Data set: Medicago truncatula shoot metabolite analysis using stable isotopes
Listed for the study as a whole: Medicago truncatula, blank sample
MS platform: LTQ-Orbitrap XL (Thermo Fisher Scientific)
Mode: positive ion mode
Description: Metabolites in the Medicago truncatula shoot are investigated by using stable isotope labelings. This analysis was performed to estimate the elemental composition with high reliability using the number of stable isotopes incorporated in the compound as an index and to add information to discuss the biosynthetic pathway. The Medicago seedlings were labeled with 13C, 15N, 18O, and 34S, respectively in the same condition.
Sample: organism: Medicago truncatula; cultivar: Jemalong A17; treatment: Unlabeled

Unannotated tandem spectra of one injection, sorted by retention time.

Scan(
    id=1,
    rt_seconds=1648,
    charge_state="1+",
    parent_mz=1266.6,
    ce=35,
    peaks=[(393.5,18),(395.3,6),(411.6,14),(413.2,7),(421.5,17),(439.2,39),(440.3,6),(456.7,38),(457.3,100),(458.4,20),(485.2,10),(502.9,8),(503.5,5),(549.2,8),(553.2,9),(566.9,17),(567.5,5),(568.4,5),(588.2,15),(603.0,12),(615.2,15),(631.3,19),(633.3,6),(649.2,26),(1089.5,46),(1090.5,46),(1091.5,14),(1134.3,10)]
)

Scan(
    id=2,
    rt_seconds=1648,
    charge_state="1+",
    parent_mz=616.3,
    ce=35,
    peaks=[(212.4,5),(230.3,5),(231.1,23),(237.2,5),(249.0,4),(257.9,8),(275.8,75),(277.0,44),(290.1,5),(294.1,4),(335.9,10),(338.0,10),(339.0,10),(340.0,9),(359.1,8),(377.2,10),(381.1,50),(382.2,6),(422.0,12),(440.1,8),(456.1,4),(467.1,18),(470.1,7),(484.9,5),(528.2,100),(553.1,6),(571.5,5),(598.2,4)]
)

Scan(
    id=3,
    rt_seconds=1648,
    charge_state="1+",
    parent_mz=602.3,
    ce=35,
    peaks=[(231.0,22),(247.1,3),(248.0,4),(249.2,6),(251.1,5),(258.1,15),(275.9,69),(277.1,49),(278.4,14),(292.1,6),(293.1,4),(294.1,11),(310.2,4),(321.8,4),(322.9,10),(327.2,4),(338.0,12),(340.1,5),(345.0,9),(376.4,11),(377.0,50),(380.9,3),(382.1,6),(421.9,15),(442.1,5),(453.1,4),(471.1,4),(514.1,100)]
)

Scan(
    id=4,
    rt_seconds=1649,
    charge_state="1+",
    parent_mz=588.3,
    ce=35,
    peaks=[(231.1,18),(237.2,20),(249.0,26),(255.1,14),(275.3,10),(276.1,17),(315.2,34),(322.6,10),(333.1,9),(341.1,15),(350.9,19),(359.1,92),(369.0,14),(376.6,18),(377.2,81),(386.1,62),(394.3,9),(395.0,100),(462.9,9),(480.9,11),(500.0,33),(511.2,10),(542.6,8),(543.3,9),(544.3,23),(569.4,13),(570.2,30),(570.9,13)]
)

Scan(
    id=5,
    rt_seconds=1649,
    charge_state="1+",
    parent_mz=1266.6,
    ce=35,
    peaks=[(375.4,5),(393.3,11),(395.4,3),(411.4,15),(413.1,4),(421.3,13),(423.2,3),(438.7,3),(439.3,25),(456.5,17),(457.3,100),(485.0,7),(503.2,11),(549.2,4),(553.2,4),(566.6,4),(567.3,14),(588.2,9),(602.6,3),(603.2,9),(615.1,14),(631.4,12),(649.1,13),(661.3,5),(727.2,5),(1090.4,31),(1091.6,4),(1134.5,6)]
)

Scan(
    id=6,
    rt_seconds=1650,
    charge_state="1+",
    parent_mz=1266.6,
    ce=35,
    peaks=[(375.3,5),(393.4,8),(395.4,7),(411.4,8),(413.1,5),(421.3,15),(422.2,4),(423.5,4),(439.3,26),(457.2,100),(458.3,16),(485.3,6),(503.1,12),(549.3,5),(553.2,6),(567.2,16),(588.1,10),(589.2,4),(602.9,15),(614.9,12),(617.5,3),(631.5,16),(632.8,4),(649.0,13),(1089.6,38),(1090.5,17),(1091.5,6),(1134.3,6)]
)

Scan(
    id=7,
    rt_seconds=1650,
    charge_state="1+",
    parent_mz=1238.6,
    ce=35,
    peaks=[(393.5,14),(411.3,31),(422.4,10),(438.2,11),(457.2,68),(492.5,12),(503.0,100),(567.6,12),(602.8,19),(603.5,7),(615.2,43),(631.6,9),(649.0,80),(649.7,23),(712.0,24),(739.0,14),(787.4,18),(823.1,46),(824.3,81),(828.3,68),(901.4,16),(1150.6,26),(1162.3,7),(1177.0,19),(1191.8,34),(1193.6,16),(1209.0,15),(1219.2,22)]
)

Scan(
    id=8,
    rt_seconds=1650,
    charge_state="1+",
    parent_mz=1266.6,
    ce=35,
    peaks=[(375.4,6),(393.3,16),(395.4,8),(411.4,14),(413.3,5),(421.5,16),(423.4,4),(439.3,28),(456.6,29),(457.3,100),(485.0,8),(503.1,12),(549.3,7),(553.2,7),(566.6,4),(567.3,18),(588.1,14),(597.2,4),(603.1,15),(615.0,15),(631.3,18),(632.8,6),(643.1,4),(649.3,16),(661.4,4),(1089.8,5),(1090.5,32),(1134.3,8)]
)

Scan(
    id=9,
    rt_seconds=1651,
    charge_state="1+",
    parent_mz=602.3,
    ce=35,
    peaks=[(207.1,3),(231.2,17),(249.0,4),(251.2,7),(257.9,16),(275.3,10),(276.0,51),(277.1,42),(278.1,9),(279.0,9),(292.1,7),(294.1,11),(310.0,4),(322.4,4),(323.1,8),(338.0,12),(340.1,7),(345.1,4),(363.1,4),(376.8,43),(382.1,5),(422.0,11),(453.0,5),(471.0,4),(514.1,100)]
)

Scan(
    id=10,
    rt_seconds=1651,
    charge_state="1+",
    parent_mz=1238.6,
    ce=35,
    peaks=[(395.3,8),(439.3,11),(457.1,100),(503.3,8),(517.7,12),(567.2,12),(581.5,8),(603.1,25),(614.7,21),(615.4,21),(633.3,11),(635.1,14),(643.5,14),(649.1,39),(650.3,10),(661.0,13),(678.7,40),(723.0,10),(727.4,8),(781.0,12),(805.5,14),(807.0,19),(825.0,33),(842.0,15),(938.8,15),(956.9,29),(1088.2,12),(1132.9,9)]
)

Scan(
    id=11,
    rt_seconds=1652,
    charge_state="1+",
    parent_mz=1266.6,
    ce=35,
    peaks=[(393.4,13),(395.5,5),(411.5,9),(421.4,14),(439.3,33),(456.5,11),(457.2,100),(458.3,12),(467.4,5),(485.0,4),(503.2,9),(549.3,6),(553.1,5),(567.1,13),(585.4,6),(588.1,12),(603.1,14),(615.2,8),(617.4,5),(631.3,10),(632.4,6),(643.0,4),(649.1,16),(661.2,8),(1089.6,24),(1090.4,26),(1091.5,7),(1134.3,8)]
)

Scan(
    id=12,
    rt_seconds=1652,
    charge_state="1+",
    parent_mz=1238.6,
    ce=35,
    peaks=[(411.5,10),(421.6,13),(456.2,30),(457.2,62),(602.7,8),(604.4,10),(615.4,15),(631.2,30),(649.1,49),(770.7,30),(824.9,17),(888.3,24),(899.4,23),(956.7,42),(1031.5,21),(1061.6,22),(1089.9,41),(1097.0,25),(1156.4,25),(1174.5,46),(1175.3,18),(1193.5,100),(1194.6,31),(1206.9,5),(1219.4,15)]
)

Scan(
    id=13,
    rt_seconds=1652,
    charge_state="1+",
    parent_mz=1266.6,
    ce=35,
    peaks=[(375.4,6),(377.4,4),(393.4,13),(395.3,6),(411.2,13),(421.4,13),(438.7,3),(439.3,23),(456.5,12),(457.2,100),(458.3,5),(485.0,5),(503.1,15),(549.2,7),(553.2,5),(567.2,13),(588.3,9),(603.1,10),(612.8,4),(615.1,16),(631.4,15),(632.7,3),(649.0,14),(660.5,3),(1090.4,30),(1134.4,7)]
)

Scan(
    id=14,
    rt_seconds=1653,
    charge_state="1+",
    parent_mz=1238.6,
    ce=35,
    peaks=[(393.6,9),(396.4,7),(411.3,19),(439.2,55),(457.3,100),(458.1,23),(503.3,67),(548.7,9),(552.2,8),(596.8,8),(602.5,21),(603.4,17),(613.3,7),(615.4,8),(631.6,36),(632.7,14),(649.0,98),(678.0,21),(678.8,7),(781.3,17),(789.0,17),(823.8,8),(824.9,75),(825.9,7),(828.2,9),(956.3,17),(957.1,13),(1042.2,7)]
)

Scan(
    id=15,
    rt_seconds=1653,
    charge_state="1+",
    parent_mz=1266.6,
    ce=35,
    peaks=[(393.3,8),(394.4,13),(411.4,12),(412.3,9),(421.4,19),(422.4,19),(439.3,35),(440.3,28),(456.6,20),(457.3,100),(458.3,88),(503.2,13),(504.3,13),(550.3,9),(567.8,16),(568.5,8),(588.3,15),(603.0,11),(603.9,11),(615.2,18),(616.1,18),(631.3,11),(632.3,26),(649.0,12),(650.1,17),(1090.5,15),(1091.5,37),(1135.4,18)]
)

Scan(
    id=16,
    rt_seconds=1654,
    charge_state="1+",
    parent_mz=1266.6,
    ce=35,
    peaks=[(393.4,11),(395.4,5),(411.4,11),(413.2,4),(421.4,16),(439.3,30),(457.1,100),(458.2,11),(484.8,4),(503.2,12),(535.4,5),(549.3,5),(553.3,4),(567.1,18),(568.1,4),(588.2,7),(603.0,12),(615.0,14),(616.1,4),(617.3,4),(631.4,10),(632.7,4),(649.1,15),(699.3,4),(1089.5,31),(1090.5,30),(1091.5,5),(1134.3,6)]
)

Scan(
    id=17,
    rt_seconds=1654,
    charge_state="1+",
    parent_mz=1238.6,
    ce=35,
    peaks=[(413.4,20),(457.3,57),(503.1,22),(566.8,15),(567.6,22),(613.4,39),(649.2,24),(724.9,43),(752.4,13),(759.9,22),(780.7,15),(805.3,12),(825.4,41),(827.4,20),(900.5,33),(903.2,79),(917.6,50),(919.4,22),(956.6,30),(1010.8,38),(1014.3,27),(1086.4,21),(1088.2,75),(1108.5,46),(1191.4,19),(1193.7,100),(1194.6,17),(1219.9,14)]
)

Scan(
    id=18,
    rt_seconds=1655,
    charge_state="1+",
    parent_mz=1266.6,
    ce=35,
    peaks=[(375.4,5),(393.3,9),(395.4,6),(411.3,11),(413.3,4),(421.3,13),(438.7,3),(439.3,20),(456.1,8),(457.2,100),(485.0,5),(503.2,8),(549.4,5),(567.2,17),(588.2,9),(603.2,9),(615.1,10),(631.3,16),(632.9,5),(643.3,3),(649.1,12),(1089.8,6),(1090.4,28),(1134.2,8)]
)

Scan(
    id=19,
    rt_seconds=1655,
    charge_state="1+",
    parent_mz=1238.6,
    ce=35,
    peaks=[(411.5,7),(421.5,6),(439.3,10),(457.2,100),(503.2,22),(567.1,18),(585.2,6),(595.3,5),(602.9,18),(612.9,9),(615.1,11),(631.7,8),(632.8,11),(635.1,5),(642.6,5),(649.0,53),(661.1,9),(678.8,17),(699.1,5),(771.2,5),(780.8,16),(806.7,10),(810.7,6),(824.5,11),(825.1,31),(956.3,7),(957.0,10),(1088.6,6)]
)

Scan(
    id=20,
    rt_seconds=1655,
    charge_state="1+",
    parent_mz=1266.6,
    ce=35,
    peaks=[(393.3,13),(394.5,9),(410.9,8),(411.7,7),(412.6,8),(421.3,14),(422.4,8),(439.3,26),(440.3,20),(456.5,14),(457.3,100),(458.3,79),(503.1,8),(504.1,13),(549.4,7),(567.2,9),(568.2,15),(588.2,13),(603.0,11),(604.1,13),(615.4,13),(616.3,13),(631.4,8),(632.4,16),(650.1,14),(1090.9,16),(1091.6,35),(1135.3,12)]
)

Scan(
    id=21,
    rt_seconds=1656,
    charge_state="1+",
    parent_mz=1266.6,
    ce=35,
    peaks=[(375.3,7),(393.4,12),(395.1,5),(411.2,11),(413.4,5),(421.5,11),(439.2,30),(440.3,9),(456.2,7),(457.2,100),(458.2,10),(485.1,6),(503.1,10),(549.2,7),(553.2,5),(567.2,19),(568.3,5),(588.2,10),(589.1,5),(603.1,12),(615.1,15),(631.5,13),(649.0,15),(661.2,5),(1089.4,37),(1090.4,39),(1091.5,9),(1134.3,6)]
)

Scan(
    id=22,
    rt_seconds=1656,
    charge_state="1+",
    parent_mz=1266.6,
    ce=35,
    peaks=[(375.4,5),(393.4,17),(395.3,7),(411.3,14),(413.3,4),(421.4,15),(439.3,33),(456.8,21),(457.4,100),(467.2,4),(485.2,8),(502.8,7),(503.4,4),(549.3,9),(553.4,5),(567.2,18),(585.1,4),(588.2,11),(603.0,18),(615.1,18),(631.4,14),(632.9,7),(649.1,21),(660.9,4),(678.8,5),(699.0,4),(1090.4,44),(1134.1,12)]
)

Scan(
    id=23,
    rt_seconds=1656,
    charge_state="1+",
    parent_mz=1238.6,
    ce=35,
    peaks=[(421.4,15),(437.0,18),(439.3,28),(454.5,14),(457.2,100),(469.6,12),(487.1,14),(502.9,28),(515.1,24),(531.6,16),(633.2,14),(647.9,23),(649.2,28),(745.0,21),(781.1,12),(809.3,19),(810.0,16),(824.9,26),(879.4,13),(893.8,20),(1059.6,15),(1070.6,31),(1073.3,14),(1151.8,16),(1175.3,24),(1193.4,41),(1194.4,71),(1220.4,19)]
)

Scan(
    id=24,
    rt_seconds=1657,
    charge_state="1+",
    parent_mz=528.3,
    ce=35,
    peaks=[(231.0,47),(249.0,100),(303.2,7),(310.1,14),(320.9,4),(392.8,9),(424.2,4),(464.1,5),(465.3,4),(482.4,6),(483.2,17),(484.4,4),(509.4,11),(510.4,5)]
)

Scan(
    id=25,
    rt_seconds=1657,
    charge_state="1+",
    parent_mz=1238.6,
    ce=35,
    peaks=[(439.3,26),(457.3,100),(503.0,20),(560.2,11),(567.2,11),(603.2,11),(612.9,27),(615.1,26),(617.4,11),(631.6,8),(633.0,9),(634.7,7),(649.0,53),(649.6,8),(661.3,9),(678.8,33),(778.9,10),(807.3,9),(810.7,13),(824.9,83),(872.2,9),(956.8,34),(1039.2,8),(1088.0,14),(1088.6,8),(1105.2,9),(1192.6,7),(1195.1,31)]
)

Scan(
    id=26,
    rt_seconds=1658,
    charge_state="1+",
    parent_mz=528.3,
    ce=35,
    peaks=[(231.1,50),(232.9,3),(235.0,3),(248.9,100),(303.1,7),(310.1,11),(313.3,5),(321.0,5),(335.0,4),(392.2,3),(393.0,12),(424.2,3),(445.1,9),(446.2,4),(463.0,21),(464.1,9),(481.0,3),(482.2,9),(482.9,31),(509.3,10),(510.3,3)]
)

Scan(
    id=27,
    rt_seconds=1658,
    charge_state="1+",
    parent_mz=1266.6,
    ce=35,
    peaks=[(375.3,6),(393.4,11),(395.4,5),(411.4,13),(421.4,14),(439.3,23),(457.2,100),(485.3,3),(503.0,11),(549.5,4),(553.3,5),(567.1,13),(585.3,4),(588.3,10),(597.3,3),(599.2,3),(603.0,13),(615.2,7),(617.1,3),(631.4,11),(633.0,4),(649.0,16),(1089.4,36),(1090.5,29),(1134.4,10)]
)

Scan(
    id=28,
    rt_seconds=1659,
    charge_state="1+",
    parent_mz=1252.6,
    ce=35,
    peaks=[(377.4,3),(393.4,12),(395.3,7),(411.5,17),(421.4,15),(423.3,4),(439.3,22),(456.1,8),(457.3,100),(485.2,5),(503.1,15),(549.2,6),(565.3,4),(567.2,25),(588.3,11),(602.6,7),(603.2,9),(613.4,3),(617.4,5),(631.5,18),(649.0,15),(709.5,55),(710.5,19),(1119.5,4),(1120.4,10)]
)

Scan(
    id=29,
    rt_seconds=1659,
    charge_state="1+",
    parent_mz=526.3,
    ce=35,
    peaks=[(213.1,5),(214.7,3),(215.3,13),(231.0,61),(232.9,17),(249.1,23),(299.3,8),(317.0,17),(323.1,3),(334.5,7),(335.1,28),(341.2,5),(353.0,7),(359.2,13),(361.1,4),(377.0,4),(419.2,7),(427.2,4),(445.2,62),(462.6,14),(463.2,100),(480.5,9),(481.1,14),(482.2,8),(493.6,3),(494.3,12),(507.4,3),(508.3,18)]
)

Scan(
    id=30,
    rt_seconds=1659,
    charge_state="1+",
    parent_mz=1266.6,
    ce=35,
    peaks=[(393.4,11),(395.4,5),(411.5,12),(413.3,5),(421.4,15),(439.3,36),(456.7,29),(457.4,100),(484.7,4),(485.4,6),(503.3,12),(535.2,4),(549.2,8),(553.2,8),(567.3,22),(588.2,11),(597.1,5),(602.9,14),(615.2,13),(631.5,17),(632.9,4),(649.2,14),(661.0,4),(727.2,7),(824.8,5),(1089.3,5),(1090.4,47),(1134.1,8)]
)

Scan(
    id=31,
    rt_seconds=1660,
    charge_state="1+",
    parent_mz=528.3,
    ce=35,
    peaks=[(231.0,46),(249.0,100),(303.2,6),(310.0,10),(313.4,5),(320.7,5),(334.9,3),(392.7,15),(445.2,7),(446.2,3),(462.6,4),(463.2,15),(464.1,6),(465.3,3),(481.1,5),(482.3,6),(483.1,37),(509.3,6),(510.4,5)]
)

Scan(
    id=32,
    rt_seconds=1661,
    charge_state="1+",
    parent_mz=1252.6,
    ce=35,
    peaks=[(375.5,5),(377.3,5),(393.4,14),(395.3,9),(411.4,13),(421.3,13),(438.2,3),(439.3,37),(456.8,30),(457.4,100),(485.1,8),(503.1,11),(535.3,3),(549.4,10),(553.2,5),(567.3,23),(585.3,5),(588.1,17),(589.2,6),(603.0,21),(617.4,8),(631.4,30),(649.2,17),(681.4,4),(709.4,65),(710.5,34),(1119.6,5),(1120.4,15)]
)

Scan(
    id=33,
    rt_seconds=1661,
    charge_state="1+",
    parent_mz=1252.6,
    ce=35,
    peaks=[(393.4,11),(395.4,7),(411.4,14),(421.4,14),(423.6,4),(438.7,5),(439.4,23),(456.6,13),(457.4,100),(485.2,5),(503.3,15),(535.2,4),(549.4,8),(552.9,4),(553.5,4),(566.6,6),(567.3,22),(585.2,5),(588.5,13),(603.0,18),(617.4,7),(631.4,20),(648.6,4),(649.2,15),(709.4,16),(710.5,22),(711.4,7),(1120.3,11)]
)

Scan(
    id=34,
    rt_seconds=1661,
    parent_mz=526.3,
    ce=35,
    peaks=[(215.1,23),(231.1,36),(232.4,3),(233.1,17),(248.9,17),(299.0,3),(317.0,8),(334.9,20),(341.0,5),(359.1,7),(361.3,5),(401.0,4),(419.2,3),(422.1,4),(427.3,4),(444.5,5),(445.3,38),(463.0,100),(480.9,21),(482.2,5),(493.3,5),(494.2,25),(507.5,6),(508.3,17)]
)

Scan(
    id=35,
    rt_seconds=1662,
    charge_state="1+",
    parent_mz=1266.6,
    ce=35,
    peaks=[(375.6,8),(393.2,10),(395.5,9),(411.2,13),(413.4,6),(421.5,13),(423.4,4),(437.2,3),(438.4,5),(439.3,28),(456.4,18),(457.3,100),(485.0,4),(503.2,11),(553.3,5),(567.1,15),(588.2,8),(603.2,7),(615.1,12),(631.4,8),(649.1,16),(679.2,3),(1089.4,88),(1090.5,38),(1134.3,10),(1221.5,4),(1247.4,5),(1248.3,4)]
)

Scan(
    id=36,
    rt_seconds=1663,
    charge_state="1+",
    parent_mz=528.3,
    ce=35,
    peaks=[(215.1,7),(216.3,5),(231.1,54),(232.4,4),(233.1,7),(249.0,100),(250.0,4),(303.1,8),(310.0,13),(321.0,10),(392.2,5),(392.9,16),(408.9,4),(423.2,7),(424.2,33),(445.1,10),(446.2,5),(463.1,44),(464.1,16),(465.1,6),(480.5,4),(481.1,13),(482.2,24),(483.0,65),(485.5,5),(494.2,4),(509.3,19),(510.3,7)]
)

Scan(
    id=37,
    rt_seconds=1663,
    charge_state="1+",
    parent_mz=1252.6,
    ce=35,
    peaks=[(375.4,11),(393.4,9),(395.3,8),(411.3,15),(413.6,6),(421.3,17),(423.4,5),(439.3,32),(456.6,24),(457.4,100),(503.1,7),(535.2,8),(549.0,9),(553.3,7),(567.2,23),(588.3,21),(603.0,24),(617.3,9),(631.4,45),(649.1,18),(709.4,86),(710.6,43),(744.8,5),(775.2,5),(1119.5,12),(1120.5,17),(1161.3,5),(1207.6,5)]
)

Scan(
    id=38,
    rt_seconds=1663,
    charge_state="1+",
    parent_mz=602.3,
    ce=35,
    peaks=[(213.0,13),(218.1,13),(221.1,8),(223.0,7),(231.1,10),(248.3,7),(249.1,16),(273.2,9),(292.9,28),(310.3,19),(311.0,20),(322.0,8),(327.2,8),(345.0,15),(362.0,10),(363.1,12),(376.8,7),(380.1,32),(380.9,10),(426.1,22),(471.1,14),(513.7,7),(514.3,100),(539.0,8),(556.2,8),(557.2,8),(570.4,9),(584.1,12)]
)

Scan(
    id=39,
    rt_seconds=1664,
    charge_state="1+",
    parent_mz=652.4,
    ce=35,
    peaks=[(201.2,6),(249.1,6),(257.2,6),(269.3,14),(275.2,11),(287.3,36),(293.3,9),(305.3,75),(323.2,94),(341.2,54),(359.1,17),(491.2,6),(499.3,9),(509.2,8),(517.2,15),(523.3,9),(527.4,7),(535.2,53),(552.6,13),(553.3,99),(567.4,12),(570.5,18),(571.3,100),(589.0,85),(606.5,22),(607.1,95),(608.4,15),(634.1,8)]
)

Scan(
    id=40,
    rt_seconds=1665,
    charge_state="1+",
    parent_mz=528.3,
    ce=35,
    peaks=[(161.0,4),(213.2,3),(215.1,6),(216.9,12),(231.0,25),(248.9,50),(297.2,6),(310.1,4),(375.1,4),(379.1,4),(391.1,10),(392.6,6),(409.0,17),(423.1,17),(424.1,100),(425.2,7),(445.0,6),(463.0,20),(464.1,12),(465.1,3),(480.9,13),(482.0,5),(483.0,30),(485.4,6),(494.1,4),(509.3,7),(510.3,4)]
)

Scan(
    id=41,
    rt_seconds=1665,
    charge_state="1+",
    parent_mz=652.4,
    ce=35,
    peaks=[(201.2,6),(213.3,5),(257.3,6),(269.4,18),(275.2,11),(287.3,43),(293.2,10),(305.3,60),(323.2,89),(341.2,46),(359.1,12),(431.4,8),(499.2,6),(509.3,5),(517.2,13),(523.2,11),(527.2,5),(535.2,47),(553.1,91),(567.2,8),(570.3,6),(571.2,100),(588.7,28),(589.3,43),(606.2,20),(607.0,59),(608.2,15),(634.1,8)]
)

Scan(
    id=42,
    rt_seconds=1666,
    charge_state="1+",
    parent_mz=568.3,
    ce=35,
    peaks=[(275.1,29),(299.3,16),(315.2,44),(317.2,21),(327.2,60),(341.2,41),(345.2,32),(359.2,51),(360.2,76),(361.2,80),(369.2,41),(377.1,61),(395.0,35),(411.4,38),(413.3,17),(441.2,30),(442.2,96),(469.0,27),(487.2,46),(504.6,18),(505.3,51),(515.1,45),(522.3,98),(523.2,100),(524.2,50),(532.9,31),(536.1,56),(550.8,94)]
)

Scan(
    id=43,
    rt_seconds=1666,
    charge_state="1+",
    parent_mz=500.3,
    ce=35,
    peaks=[(199.2,4),(213.2,4),(216.1,8),(217.1,20),(231.1,15),(249.0,95),(289.7,4),(304.6,8),(325.1,5),(337.2,4),(373.2,7),(375.4,4),(377.2,8),(391.0,6),(409.0,58),(414.2,4),(436.3,4),(446.8,19),(455.1,20),(456.3,9),(462.5,8),(463.9,25),(464.9,24),(468.3,6),(481.3,28),(482.2,38),(482.9,100),(490.9,7)]
)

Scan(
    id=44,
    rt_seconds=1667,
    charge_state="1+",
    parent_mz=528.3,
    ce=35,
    peaks=[(160.8,3),(217.1,8),(231.1,14),(248.9,28),(297.2,5),(379.1,4),(390.9,7),(408.9,11),(423.3,21),(424.2,100),(425.2,8),(463.1,6),(482.7,5)]
)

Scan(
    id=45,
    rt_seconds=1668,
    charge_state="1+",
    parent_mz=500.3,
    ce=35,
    peaks=[(216.8,20),(231.1,13),(249.0,60),(287.0,4),(304.8,9),(374.2,4),(377.2,3),(390.6,5),(408.0,4),(409.0,38),(437.1,4),(446.9,9),(455.3,8),(463.2,4),(464.3,15),(465.0,8),(481.1,5),(482.0,25),(482.7,100)]
)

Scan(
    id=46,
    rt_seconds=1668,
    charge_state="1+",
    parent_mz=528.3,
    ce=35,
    peaks=[(217.1,5),(218.1,5),(231.2,6),(232.2,5),(249.0,21),(250.1,9),(392.0,5),(409.3,3),(410.1,6),(424.1,20),(425.2,100),(485.5,16),(511.1,5)]
)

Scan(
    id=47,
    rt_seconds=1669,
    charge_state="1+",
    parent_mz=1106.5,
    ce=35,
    peaks=[(321.3,32),(377.7,28),(437.0,26),(455.6,61),(457.2,70),(473.0,39),(483.4,28),(503.2,32),(536.6,29),(555.2,46),(605.4,51),(631.3,32),(632.9,43),(651.9,35),(655.4,34),(695.5,38),(715.1,27),(722.6,34),(724.6,53),(820.9,25),(822.1,34),(873.3,38),(983.6,32),(1045.1,73),(1059.3,29),(1062.5,66),(1078.1,65),(1088.2,100)]
)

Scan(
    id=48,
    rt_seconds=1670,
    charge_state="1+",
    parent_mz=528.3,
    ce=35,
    peaks=[(160.9,3),(216.9,13),(231.0,13),(249.0,33),(297.2,5),(379.3,4),(390.9,7),(408.5,4),(409.2,13),(423.3,19),(424.2,100),(425.3,11),(483.1,5)]
)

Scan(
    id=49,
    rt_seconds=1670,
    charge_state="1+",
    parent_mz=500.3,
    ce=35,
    peaks=[(216.8,16),(231.0,9),(248.9,60),(304.9,13),(390.5,3),(391.2,5),(408.4,9),(409.1,22),(446.9,4),(455.2,5),(456.4,4),(464.2,7),(464.9,7),(481.6,12),(482.6,100)]
)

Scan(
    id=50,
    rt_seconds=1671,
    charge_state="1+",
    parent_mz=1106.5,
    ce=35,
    peaks=[(357.4,48),(417.3,32),(418.1,32),(437.9,34),(457.4,90),(565.2,44),(602.7,38),(612.5,36),(615.1,85),(633.1,42),(635.1,35),(649.0,65),(691.4,34),(695.6,80),(781.2,67),(819.8,86),(824.5,34),(871.6,55),(874.4,48),(879.7,38),(930.2,45),(944.2,36),(1061.1,100),(1062.1,32),(1072.7,67),(1074.5,37),(1078.0,78),(1088.0,39)]
)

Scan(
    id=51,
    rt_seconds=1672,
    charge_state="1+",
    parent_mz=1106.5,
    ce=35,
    peaks=[(323.4,20),(418.2,26),(435.3,33),(473.8,28),(485.2,31),(564.1,43),(579.1,22),(633.0,22),(634.3,17),(678.9,34),(689.4,51),(722.4,26),(744.8,26),(765.5,22),(812.4,23),(825.0,49),(863.7,22),(896.9,31),(908.2,18),(944.4,28),(956.6,34),(986.6,38),(1020.5,18),(1027.8,37),(1030.8,31),(1062.2,32),(1087.7,100),(1088.6,76)]
)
